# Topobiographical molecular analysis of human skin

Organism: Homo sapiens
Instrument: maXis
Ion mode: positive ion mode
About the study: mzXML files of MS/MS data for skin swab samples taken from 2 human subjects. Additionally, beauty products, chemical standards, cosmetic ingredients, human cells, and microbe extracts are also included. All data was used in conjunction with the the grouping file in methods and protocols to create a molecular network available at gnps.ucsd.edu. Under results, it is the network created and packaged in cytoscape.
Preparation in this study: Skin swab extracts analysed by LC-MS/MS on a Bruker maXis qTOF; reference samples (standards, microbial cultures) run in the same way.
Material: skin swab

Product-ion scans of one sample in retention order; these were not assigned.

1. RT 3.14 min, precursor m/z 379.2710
133.085 (10), 210.116 (9), 362.221 (59), 362.725 (22), 363.224 (11), 370.736 (48), 371.201 (9), 371.237 (19), 373.214 (100), 373.716 (31)

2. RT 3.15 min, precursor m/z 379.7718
133.085 (21), 210.113 (15), 232.131 (10), 362.223 (69), 362.723 (24), 370.736 (60), 371.238 (19), 371.737 (17), 373.213 (100), 373.714 (19)

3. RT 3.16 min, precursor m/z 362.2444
133.086 (97), 155.099 (38), 163.076 (56), 164.078 (30), 177.112 (64), 199.123 (51), 221.138 (100), 243.152 (37), 326.234 (72), 362.249 (79)

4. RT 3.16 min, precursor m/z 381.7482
177.112 (20), 210.115 (23), 362.220 (34), 362.725 (13), 366.227 (13), 370.725 (15), 371.199 (18), 373.214 (100), 373.713 (24), 379.177 (14)

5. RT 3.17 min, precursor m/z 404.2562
133.085 (100), 177.111 (42), 197.109 (30), 219.123 (69), 239.145 (31), 241.134 (76), 263.147 (87), 285.163 (40), 307.174 (46), 382.216 (43)

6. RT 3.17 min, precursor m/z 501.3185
133.085 (100), 177.117 (59), 283.174 (73), 316.172 (73), 337.104 (73), 360.200 (80), 448.252 (68), 498.255 (54), 498.778 (61), 499.251 (81)

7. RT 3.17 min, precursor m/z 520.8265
133.086 (21), 393.215 (16), 501.289 (32), 501.796 (17), 509.807 (72), 510.305 (32), 512.280 (100), 512.782 (50), 513.285 (22), 518.319 (20)

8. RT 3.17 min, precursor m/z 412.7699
133.085 (22), 177.111 (13), 230.111 (10), 241.137 (12), 274.141 (12), 285.162 (11), 349.181 (15), 404.233 (100), 404.736 (33), 405.236 (12)

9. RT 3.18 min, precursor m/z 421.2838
133.086 (10), 293.677 (8), 404.233 (36), 404.734 (18), 412.747 (74), 413.247 (45), 413.749 (10), 415.224 (100), 415.724 (53), 416.226 (12)

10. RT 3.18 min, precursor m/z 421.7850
111.043 (10), 230.113 (10), 391.193 (14), 404.235 (23), 404.733 (10), 412.746 (100), 413.249 (42), 413.747 (28), 415.224 (98), 415.728 (55)

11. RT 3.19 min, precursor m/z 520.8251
120.081 (12), 501.289 (18), 501.799 (12), 509.809 (36), 510.307 (19), 512.280 (100), 512.782 (50), 513.282 (14), 518.315 (22), 518.821 (17)

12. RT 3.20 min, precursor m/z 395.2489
133.086 (69), 166.089 (24), 177.111 (48), 199.127 (22), 221.138 (30), 384.235 (100), 384.736 (52), 385.239 (23), 392.750 (31), 393.247 (32)

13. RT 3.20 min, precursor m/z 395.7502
133.086 (100), 177.111 (59), 188.103 (61), 210.116 (42), 232.130 (43), 254.143 (35), 384.239 (58), 384.736 (61), 385.237 (51), 392.744 (50)

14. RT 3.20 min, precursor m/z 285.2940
112.121 (9), 133.101 (10), 137.139 (9), 164.067 (9), 184.169 (100), 185.173 (10), 243.228 (9), 249.145 (9), 253.087 (23), 283.151 (30)

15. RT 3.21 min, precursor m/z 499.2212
107.049 (32), 177.108 (37), 181.048 (33), 188.111 (27), 221.134 (27), 227.129 (30), 288.162 (28), 327.195 (28), 331.180 (27), 337.106 (100)

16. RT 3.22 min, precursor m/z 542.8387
133.085 (14), 393.210 (17), 523.305 (21), 523.800 (16), 531.820 (43), 532.321 (25), 534.294 (100), 534.798 (52), 535.297 (20), 540.335 (39)

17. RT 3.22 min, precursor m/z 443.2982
133.084 (9), 274.138 (10), 426.247 (34), 427.255 (8), 434.760 (64), 435.260 (39), 435.763 (10), 437.237 (100), 437.740 (25), 438.241 (12)

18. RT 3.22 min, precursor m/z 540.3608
133.086 (31), 437.241 (27), 523.304 (24), 523.807 (33), 531.817 (51), 532.319 (51), 533.323 (21), 534.295 (100), 534.797 (77), 535.297 (23)

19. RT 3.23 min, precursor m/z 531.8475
133.086 (33), 329.208 (25), 349.183 (25), 393.207 (25), 434.753 (32), 481.256 (34), 511.291 (28), 523.303 (95), 523.802 (100), 525.281 (40)

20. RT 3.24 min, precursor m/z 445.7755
349.185 (8), 426.246 (13), 434.760 (27), 435.261 (31), 435.763 (8), 437.239 (100), 437.739 (42), 438.240 (9), 443.272 (22), 443.773 (15)

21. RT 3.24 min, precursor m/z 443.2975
133.090 (16), 391.186 (13), 426.242 (25), 426.749 (19), 434.759 (80), 435.265 (35), 435.763 (16), 437.237 (100), 437.740 (69), 438.234 (18)

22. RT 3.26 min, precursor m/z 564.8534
133.088 (23), 181.049 (21), 545.315 (29), 553.829 (67), 554.337 (33), 556.311 (100), 556.812 (66), 557.307 (18), 562.343 (57), 562.844 (54)

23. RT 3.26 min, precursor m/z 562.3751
261.126 (14), 305.157 (21), 393.209 (22), 545.315 (19), 553.831 (100), 554.333 (48), 554.832 (26), 556.308 (92), 556.810 (57), 557.312 (13)

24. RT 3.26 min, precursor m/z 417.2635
133.085 (23), 177.110 (27), 221.139 (12), 233.078 (100), 234.083 (21), 254.144 (14), 406.246 (22), 406.752 (17), 414.763 (15), 415.261 (30)

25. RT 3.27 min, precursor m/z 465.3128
133.084 (19), 393.213 (10), 419.225 (10), 435.222 (10), 448.257 (22), 456.774 (100), 457.274 (41), 457.773 (16), 459.251 (85), 459.752 (40)

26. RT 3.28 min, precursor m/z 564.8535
349.183 (16), 393.208 (16), 545.317 (22), 553.834 (47), 554.335 (43), 556.311 (100), 556.806 (50), 557.306 (23), 562.344 (43), 562.845 (28)

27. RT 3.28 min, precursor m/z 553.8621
133.088 (31), 243.119 (25), 281.144 (23), 375.140 (20), 393.206 (20), 545.269 (23), 545.319 (100), 545.821 (57), 552.196 (20), 552.315 (34)

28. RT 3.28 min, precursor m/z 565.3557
133.085 (60), 181.050 (32), 553.829 (49), 554.335 (40), 556.306 (100), 556.810 (55), 557.312 (36), 562.339 (67), 562.847 (44), 563.344 (46)

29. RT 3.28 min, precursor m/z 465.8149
133.085 (23), 233.077 (14), 283.080 (12), 331.166 (12), 448.259 (30), 456.772 (92), 457.275 (38), 459.250 (100), 459.752 (27), 460.250 (23)

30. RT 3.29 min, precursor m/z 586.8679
133.084 (28), 567.330 (26), 575.843 (81), 576.344 (54), 578.320 (100), 578.823 (80), 579.323 (32), 584.359 (55), 584.858 (65), 585.360 (55)

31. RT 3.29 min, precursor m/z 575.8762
111.044 (29), 133.086 (35), 155.064 (21), 261.131 (26), 280.140 (26), 346.702 (26), 365.135 (64), 567.330 (100), 567.833 (48), 574.064 (28)

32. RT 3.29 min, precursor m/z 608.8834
133.086 (41), 305.156 (66), 349.181 (59), 597.860 (79), 598.354 (71), 600.330 (88), 600.833 (79), 606.368 (80), 606.870 (100), 607.370 (67)

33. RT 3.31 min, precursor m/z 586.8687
133.085 (28), 393.208 (26), 575.844 (63), 576.347 (38), 578.322 (100), 578.824 (94), 579.321 (29), 584.357 (72), 584.858 (81), 585.360 (29)

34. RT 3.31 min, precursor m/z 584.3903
133.085 (32), 393.213 (19), 437.237 (20), 567.331 (17), 575.843 (100), 576.344 (61), 576.843 (19), 578.320 (88), 578.821 (58), 579.319 (17)

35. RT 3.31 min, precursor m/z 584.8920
366.140 (22), 437.233 (25), 567.331 (39), 575.843 (96), 576.346 (33), 576.849 (55), 577.352 (28), 578.321 (100), 578.822 (37), 579.324 (31)

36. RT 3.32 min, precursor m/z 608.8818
133.085 (38), 597.858 (48), 598.359 (42), 598.863 (20), 600.334 (100), 600.834 (67), 601.339 (16), 606.373 (89), 606.871 (68), 607.376 (26)

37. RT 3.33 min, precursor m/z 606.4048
133.086 (25), 393.207 (17), 589.342 (21), 589.845 (19), 597.857 (71), 598.360 (45), 598.859 (18), 600.334 (100), 600.836 (53), 601.338 (27)

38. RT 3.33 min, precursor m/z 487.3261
133.085 (15), 177.113 (23), 470.776 (11), 478.785 (100), 479.288 (32), 479.796 (34), 480.294 (14), 481.263 (65), 481.763 (39), 482.268 (17)

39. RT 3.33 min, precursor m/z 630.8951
133.086 (41), 349.180 (22), 437.235 (25), 619.871 (47), 620.373 (42), 622.345 (52), 622.852 (44), 628.386 (100), 628.888 (85), 629.384 (46)

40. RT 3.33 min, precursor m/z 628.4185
133.086 (73), 181.047 (42), 261.124 (35), 393.207 (70), 481.267 (49), 619.870 (100), 620.369 (69), 622.345 (93), 622.851 (45), 623.349 (33)

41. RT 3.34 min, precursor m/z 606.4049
133.085 (40), 393.209 (22), 437.235 (39), 589.343 (18), 589.844 (22), 597.857 (100), 598.357 (70), 598.862 (34), 600.333 (82), 600.835 (62)

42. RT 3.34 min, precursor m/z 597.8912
133.085 (19), 137.061 (18), 177.114 (28), 243.119 (19), 305.159 (30), 393.210 (28), 481.258 (21), 589.340 (100), 589.845 (41), 590.346 (20)

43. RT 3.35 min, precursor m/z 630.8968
133.086 (28), 525.293 (28), 619.870 (45), 620.370 (38), 620.865 (26), 622.349 (53), 622.849 (43), 628.384 (100), 628.882 (81), 629.385 (57)

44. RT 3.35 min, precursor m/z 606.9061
133.087 (25), 239.146 (21), 261.131 (20), 437.235 (24), 589.342 (22), 597.858 (100), 598.358 (69), 600.334 (92), 600.833 (57), 601.341 (22)

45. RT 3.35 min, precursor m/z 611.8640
133.085 (39), 349.182 (14), 481.261 (14), 600.332 (55), 600.835 (34), 608.321 (26), 608.844 (98), 609.351 (100), 609.850 (42), 610.354 (28)

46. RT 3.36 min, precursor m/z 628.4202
133.086 (50), 305.156 (24), 437.234 (28), 611.364 (21), 619.870 (100), 620.371 (66), 620.869 (28), 622.349 (72), 622.850 (43), 623.349 (21)

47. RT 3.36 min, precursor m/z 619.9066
111.044 (18), 133.087 (45), 375.194 (16), 393.208 (21), 437.232 (25), 463.247 (20), 611.357 (100), 611.859 (59), 612.358 (25), 617.337 (16)

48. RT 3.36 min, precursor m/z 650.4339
133.086 (91), 177.112 (39), 185.168 (45), 213.159 (52), 393.208 (45), 437.233 (46), 641.883 (100), 642.383 (67), 644.359 (48), 644.858 (43)

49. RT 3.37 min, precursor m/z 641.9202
133.086 (81), 349.195 (48), 633.374 (90), 634.890 (43), 638.013 (43), 638.343 (100), 638.697 (51), 639.021 (53), 639.326 (77), 639.853 (47)

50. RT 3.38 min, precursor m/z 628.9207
133.086 (44), 349.182 (29), 437.235 (44), 481.260 (44), 611.346 (23), 619.867 (100), 620.376 (58), 620.870 (32), 622.350 (87), 622.848 (66)

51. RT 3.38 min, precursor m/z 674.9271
133.086 (34), 349.182 (21), 437.236 (19), 663.897 (32), 664.394 (30), 666.371 (47), 666.872 (27), 672.410 (100), 672.910 (78), 673.408 (49)

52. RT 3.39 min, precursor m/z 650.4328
111.044 (29), 133.086 (35), 261.129 (36), 633.378 (31), 641.883 (67), 642.386 (71), 642.886 (32), 644.363 (100), 644.859 (48), 645.369 (30)

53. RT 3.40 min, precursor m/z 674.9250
133.085 (37), 393.210 (20), 437.237 (26), 663.890 (38), 664.390 (28), 664.885 (18), 666.372 (40), 672.412 (80), 672.913 (100), 673.412 (57)

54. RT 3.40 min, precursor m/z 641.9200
99.044 (50), 133.087 (93), 155.069 (32), 177.113 (88), 331.176 (56), 393.208 (31), 481.262 (40), 633.369 (100), 633.870 (69), 634.376 (31)

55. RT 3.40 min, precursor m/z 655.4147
237.134 (19), 305.157 (14), 345.222 (20), 349.182 (17), 644.363 (36), 644.863 (25), 652.345 (35), 652.872 (100), 653.376 (89), 653.876 (40)

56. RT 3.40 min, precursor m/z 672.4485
129.104 (48), 133.085 (93), 239.149 (58), 305.151 (65), 331.179 (69), 393.210 (54), 663.894 (100), 664.392 (72), 666.369 (53), 670.384 (49)

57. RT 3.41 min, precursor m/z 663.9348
133.087 (80), 195.121 (46), 655.385 (45), 655.870 (53), 655.908 (85), 656.402 (56), 660.336 (100), 660.855 (87), 661.349 (79), 661.859 (44)

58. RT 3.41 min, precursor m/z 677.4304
133.085 (34), 155.069 (19), 365.136 (15), 419.225 (14), 666.375 (21), 666.872 (14), 674.359 (33), 674.882 (100), 675.388 (69), 675.887 (42)

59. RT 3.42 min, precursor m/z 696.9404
133.085 (29), 349.186 (11), 437.235 (18), 525.288 (12), 685.907 (39), 688.380 (25), 689.389 (11), 694.423 (100), 694.923 (58), 695.424 (29)

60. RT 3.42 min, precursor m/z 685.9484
133.085 (100), 331.171 (32), 349.175 (53), 437.231 (72), 481.259 (33), 655.354 (48), 682.342 (32), 682.869 (40), 683.371 (80), 684.381 (40)

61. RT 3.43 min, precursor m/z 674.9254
133.085 (22), 437.234 (11), 663.897 (34), 664.399 (28), 664.895 (13), 666.374 (29), 666.876 (22), 672.411 (100), 672.909 (73), 673.412 (30)

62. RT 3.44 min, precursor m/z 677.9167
133.086 (10), 437.240 (8), 481.261 (7), 666.375 (12), 666.876 (9), 674.360 (16), 674.885 (100), 675.388 (79), 675.892 (28), 676.392 (11)

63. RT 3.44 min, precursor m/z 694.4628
133.086 (100), 393.215 (48), 437.238 (48), 481.261 (54), 482.273 (35), 685.911 (69), 686.411 (60), 686.909 (58), 688.390 (52), 688.899 (61)

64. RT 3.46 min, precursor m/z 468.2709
133.085 (58), 155.071 (33), 173.079 (23), 217.107 (59), 283.179 (24), 323.168 (28), 345.154 (22), 371.226 (25), 389.179 (23), 433.206 (100)

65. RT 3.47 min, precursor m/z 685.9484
133.085 (100), 177.111 (38), 195.125 (22), 437.229 (32), 481.266 (25), 525.289 (28), 569.311 (23), 677.394 (77), 677.899 (43), 683.054 (20)

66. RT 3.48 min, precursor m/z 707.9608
133.085 (100), 177.112 (49), 331.172 (62), 365.139 (71), 699.406 (54), 699.918 (44), 704.345 (44), 704.883 (79), 705.389 (57), 706.399 (69)

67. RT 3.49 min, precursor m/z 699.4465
133.086 (34), 177.113 (18), 525.292 (12), 688.391 (19), 688.884 (18), 696.370 (22), 696.901 (100), 697.248 (16), 697.403 (91), 697.904 (57)

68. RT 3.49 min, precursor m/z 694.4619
133.086 (97), 151.037 (40), 177.112 (46), 437.241 (63), 481.262 (38), 525.290 (57), 613.341 (39), 685.907 (100), 686.917 (60), 688.885 (39)

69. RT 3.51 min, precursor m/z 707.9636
133.086 (100), 177.111 (65), 287.144 (28), 327.200 (25), 365.136 (32), 393.209 (25), 481.265 (28), 525.287 (25), 699.406 (38), 699.909 (39)

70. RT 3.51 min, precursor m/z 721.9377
133.087 (10), 393.211 (10), 437.237 (8), 710.398 (10), 710.901 (9), 718.384 (9), 718.912 (100), 719.414 (75), 719.914 (33), 720.416 (14)

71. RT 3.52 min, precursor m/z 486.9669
133.088 (44), 177.110 (22), 415.246 (18), 437.235 (19), 473.936 (42), 479.946 (19), 480.275 (20), 481.268 (100), 481.938 (20), 482.270 (16)

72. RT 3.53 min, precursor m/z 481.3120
133.087 (100), 177.112 (69), 221.137 (31), 239.149 (61), 265.166 (29), 283.172 (40), 327.202 (37), 371.227 (29), 415.253 (52), 459.283 (46)

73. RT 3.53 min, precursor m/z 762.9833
133.085 (43), 177.112 (21), 283.173 (15), 525.282 (21), 569.312 (22), 751.953 (16), 752.456 (15), 760.461 (100), 760.963 (95), 761.465 (69)

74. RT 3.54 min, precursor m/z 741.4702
133.086 (32), 177.112 (17), 393.209 (19), 525.287 (18), 729.931 (14), 732.414 (13), 738.447 (78), 738.949 (100), 739.452 (37), 739.954 (18)

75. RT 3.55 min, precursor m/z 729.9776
131.070 (54), 133.085 (100), 177.111 (59), 283.180 (35), 349.181 (33), 375.200 (44), 393.209 (53), 481.262 (44), 569.324 (37), 721.921 (55)

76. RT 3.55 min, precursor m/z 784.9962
133.086 (33), 221.137 (14), 305.156 (12), 393.209 (13), 481.265 (18), 525.286 (16), 613.333 (11), 782.479 (100), 782.975 (66), 783.479 (37)

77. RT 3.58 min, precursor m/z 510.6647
133.086 (100), 177.111 (79), 195.123 (39), 239.149 (42), 283.177 (39), 313.843 (25), 459.278 (26), 495.964 (27), 503.293 (29), 508.957 (25)

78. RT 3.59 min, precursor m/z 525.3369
133.084 (71), 177.113 (40), 516.310 (41), 517.961 (69), 518.299 (67), 521.986 (72), 522.319 (70), 522.656 (39), 523.286 (41), 523.635 (100)

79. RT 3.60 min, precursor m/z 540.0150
133.087 (85), 177.113 (70), 459.279 (48), 530.985 (76), 531.320 (52), 532.636 (97), 532.971 (58), 536.665 (100), 537.321 (64), 538.310 (95)

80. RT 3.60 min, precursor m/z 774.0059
133.085 (100), 153.054 (44), 177.110 (43), 305.161 (47), 328.216 (37), 375.207 (44), 569.319 (45), 613.335 (38), 760.515 (38), 765.445 (48)

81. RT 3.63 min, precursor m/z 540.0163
133.086 (100), 177.112 (72), 221.138 (28), 283.175 (39), 327.200 (32), 371.230 (22), 459.281 (28), 525.306 (22), 536.665 (27), 538.312 (44)

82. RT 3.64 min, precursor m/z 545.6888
133.086 (46), 177.113 (40), 481.265 (36), 532.973 (56), 536.992 (32), 538.307 (78), 538.647 (47), 538.981 (48), 539.983 (96), 540.313 (100)

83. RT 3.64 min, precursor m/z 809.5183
133.086 (63), 177.105 (16), 331.122 (14), 526.291 (14), 657.373 (14), 736.156 (23), 798.443 (16), 806.963 (65), 807.468 (100), 807.968 (55)

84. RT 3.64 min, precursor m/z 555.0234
133.085 (55), 177.111 (30), 545.656 (22), 547.317 (31), 547.644 (36), 551.337 (50), 551.671 (62), 552.336 (22), 552.986 (100), 553.319 (93)

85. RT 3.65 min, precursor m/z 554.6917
133.085 (100), 177.112 (33), 221.138 (28), 481.264 (24), 503.302 (26), 545.997 (33), 551.335 (41), 551.670 (41), 552.005 (24), 552.987 (60)

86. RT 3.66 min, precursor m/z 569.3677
133.086 (76), 481.264 (28), 560.671 (49), 561.987 (60), 562.321 (50), 566.016 (40), 566.347 (81), 566.685 (41), 567.311 (40), 567.663 (100)

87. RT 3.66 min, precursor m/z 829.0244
133.085 (39), 155.076 (15), 177.112 (24), 243.123 (19), 613.340 (23), 657.355 (16), 817.982 (15), 826.502 (100), 827.005 (71), 827.507 (52)

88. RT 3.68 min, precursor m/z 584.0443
133.085 (100), 177.114 (42), 481.260 (37), 569.324 (33), 575.348 (71), 580.690 (67), 581.020 (66), 581.357 (62), 581.981 (38), 582.337 (88)

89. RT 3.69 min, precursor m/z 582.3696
133.086 (71), 177.113 (40), 221.139 (55), 327.205 (41), 551.326 (30), 575.011 (80), 575.341 (45), 575.674 (32), 576.665 (36), 580.688 (100)

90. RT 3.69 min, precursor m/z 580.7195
133.086 (76), 177.111 (79), 481.262 (84), 525.291 (74), 570.319 (50), 575.015 (75), 575.344 (100), 575.673 (64), 576.994 (79), 577.334 (51)

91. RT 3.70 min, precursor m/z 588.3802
133.085 (48), 481.261 (36), 576.664 (34), 580.687 (31), 582.337 (100), 582.674 (35), 583.986 (48), 584.334 (33), 586.363 (57), 586.699 (33)

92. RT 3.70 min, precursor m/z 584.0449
133.086 (49), 177.113 (45), 576.664 (32), 576.995 (38), 577.330 (35), 580.687 (53), 581.020 (100), 581.357 (48), 581.990 (35), 582.335 (93)

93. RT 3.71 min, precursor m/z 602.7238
133.085 (59), 177.114 (42), 525.292 (45), 595.365 (60), 597.010 (100), 597.351 (51), 598.670 (84), 599.009 (58), 599.344 (60), 601.038 (47)

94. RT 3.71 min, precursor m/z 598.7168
133.086 (45), 481.266 (36), 569.314 (39), 589.686 (29), 590.352 (29), 595.366 (100), 595.694 (32), 596.029 (71), 596.361 (55), 597.010 (85)

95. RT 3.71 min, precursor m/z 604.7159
133.085 (60), 393.212 (33), 481.260 (54), 569.320 (34), 597.010 (66), 597.349 (43), 598.671 (43), 599.335 (36), 602.684 (99), 603.019 (100)

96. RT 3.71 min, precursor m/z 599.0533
133.086 (30), 525.294 (21), 569.319 (35), 590.019 (27), 591.339 (25), 595.362 (48), 595.695 (47), 596.360 (24), 597.013 (100), 597.345 (58)

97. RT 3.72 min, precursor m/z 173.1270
93.069 (12), 95.087 (11), 109.100 (10), 113.059 (8), 119.084 (11), 127.109 (7), 137.097 (32), 138.098 (8), 155.106 (100), 156.109 (19)

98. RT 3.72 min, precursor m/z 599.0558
133.086 (83), 177.112 (50), 221.138 (46), 283.174 (54), 584.001 (48), 590.016 (60), 595.358 (44), 595.695 (46), 597.010 (99), 597.349 (100)

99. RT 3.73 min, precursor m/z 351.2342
107.084 (44), 127.981 (67), 129.066 (49), 145.099 (80), 192.111 (53), 197.083 (47), 251.158 (44), 261.110 (47), 295.214 (49), 349.187 (100)

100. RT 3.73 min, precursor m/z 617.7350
133.086 (58), 393.209 (45), 481.265 (43), 610.703 (45), 611.688 (100), 612.359 (44), 612.695 (55), 613.338 (88), 615.711 (46), 616.049 (95)

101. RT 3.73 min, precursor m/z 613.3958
102.065 (24), 133.086 (39), 525.281 (30), 604.364 (35), 605.380 (24), 610.039 (100), 610.372 (85), 610.704 (39), 611.337 (45), 611.683 (88)

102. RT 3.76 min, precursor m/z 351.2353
103.077 (32), 147.041 (21), 147.103 (23), 171.101 (21), 209.124 (20), 278.219 (23), 290.167 (20), 299.187 (21), 311.986 (21), 349.200 (100)

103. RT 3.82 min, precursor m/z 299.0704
125.095 (10), 159.980 (9), 160.968 (9), 239.235 (9), 255.010 (9), 257.004 (17), 257.246 (26), 258.251 (11), 297.056 (100), 297.147 (13)

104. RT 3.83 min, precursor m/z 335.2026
137.015 (59), 149.064 (93), 150.059 (100), 171.127 (59), 270.085 (66), 275.018 (61), 283.089 (56), 315.162 (56), 333.169 (88), 333.196 (71)

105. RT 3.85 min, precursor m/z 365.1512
111.043 (92), 119.091 (96), 123.117 (92), 149.022 (92), 175.095 (96), 240.088 (100), 247.169 (92), 261.998 (92), 335.937 (92), 363.217 (96)

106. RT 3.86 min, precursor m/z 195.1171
97.017 (4), 105.034 (100), 106.037 (10), 110.063 (4), 121.043 (4), 123.044 (42), 149.131 (4), 175.147 (5), 177.092 (15), 195.116 (26)

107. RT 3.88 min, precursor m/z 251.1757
91.053 (42), 105.032 (100), 123.039 (46), 132.964 (42), 155.018 (42), 157.019 (52), 205.161 (40), 213.160 (46), 233.153 (56), 249.147 (69)

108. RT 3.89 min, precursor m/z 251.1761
102.101 (59), 105.030 (100), 125.092 (56), 130.064 (61), 180.071 (46), 195.105 (41), 203.068 (56), 225.075 (61), 233.154 (78), 249.145 (71)

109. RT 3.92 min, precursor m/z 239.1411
105.033 (42), 106.037 (4), 110.067 (4), 143.114 (3), 163.075 (100), 164.079 (11), 165.067 (4), 216.111 (3), 221.131 (4), 230.099 (3)

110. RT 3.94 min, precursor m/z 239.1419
95.082 (6), 105.034 (35), 106.036 (9), 111.984 (5), 124.082 (4), 163.075 (100), 164.083 (13), 169.045 (6), 209.118 (7), 237.182 (5)

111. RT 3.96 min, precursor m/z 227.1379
118.941 (93), 140.121 (100), 141.960 (96), 151.112 (93), 160.983 (89), 172.059 (96), 176.080 (85), 191.104 (78), 194.097 (85), 210.100 (96)

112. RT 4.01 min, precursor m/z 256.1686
103.074 (3), 105.033 (17), 106.037 (4), 163.075 (100), 163.111 (2), 164.079 (10), 239.132 (2)

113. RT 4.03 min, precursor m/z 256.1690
105.033 (15), 147.123 (2), 159.144 (2), 163.076 (100), 164.078 (11), 165.080 (3), 239.130 (5), 248.919 (2)

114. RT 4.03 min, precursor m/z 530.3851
133.092 (38), 147.100 (100), 148.104 (32), 171.102 (53), 191.127 (47), 199.070 (32), 223.131 (30), 272.183 (33), 298.685 (32), 351.650 (33)

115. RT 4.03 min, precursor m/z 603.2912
195.004 (10), 261.109 (18), 337.111 (11), 353.113 (12), 365.136 (100), 365.203 (13), 366.142 (33), 367.135 (13), 447.169 (11), 583.251 (13)

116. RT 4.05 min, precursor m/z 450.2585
111.044 (5), 127.075 (2), 155.070 (10), 173.082 (2), 389.182 (2), 433.208 (100), 434.212 (20), 435.213 (5)

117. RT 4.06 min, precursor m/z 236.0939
100.991 (9), 105.033 (14), 111.044 (8), 127.078 (6), 155.068 (18), 159.032 (6), 163.029 (6), 163.076 (100), 214.088 (7), 217.107 (8)

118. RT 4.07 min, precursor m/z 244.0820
100.078 (37), 132.957 (39), 140.022 (39), 155.071 (53), 180.043 (100), 183.181 (50), 205.007 (39), 226.179 (61), 227.181 (56), 242.076 (40)
